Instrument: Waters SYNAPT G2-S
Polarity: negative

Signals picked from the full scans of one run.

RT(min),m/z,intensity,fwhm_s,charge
0.31,403.556,1.1e4,11,2
0.31,808.119,4.7e3,8,-
0.34,388.874,5.0e3,17,-
0.34,852.083,2.5e3,11,-
0.34,830.100,2.2e3,15,-
0.34,855.063,2.1e3,55,1
0.34,471.294,2.0e3,11,-
0.34,188.933,1.8e3,30,-
0.34,476.810,1.8e3,19,-
0.34,330.900,1.5e3,11,-
0.34,308.887,1.2e3,21,-
0.34,526.851,1.2e3,15,-
0.34,498.792,1.0e3,15,-
0.38,248.960,1.1e5,9,-
0.38,316.948,9.3e4,9,-
0.38,112.985,5.7e4,9,-
0.38,452.923,5.6e4,9,-
0.38,384.935,5.6e4,9,-
0.38,520.910,5.0e4,9,-
0.38,394.891,4.7e4,9,1
0.38,180.973,3.6e4,9,-
0.38,326.903,3.5e4,9,1
0.38,242.943,3.2e4,11,1
0.38,378.918,3.1e4,9,-
0.38,310.931,2.3e4,9,-
0.38,258.916,2.3e4,9,1
0.38,158.978,2.1e4,11,1
0.38,226.966,1.9e4,9,1
0.38,425.288,1.7e4,9,1
0.38,514.893,1.7e4,9,-
0.38,446.906,1.7e4,9,-
0.38,362.941,1.6e4,9,-
0.38,294.953,1.5e4,9,-
0.38,398.868,1.2e4,9,-
0.38,534.842,1.2e4,9,-
0.38,598.853,1.2e4,7,-
0.38,462.878,1.2e4,9,-
0.38,306.919,9.8e3,9,-
0.38,602.829,9.4e3,9,-
0.38,114.989,9.3e3,11,1
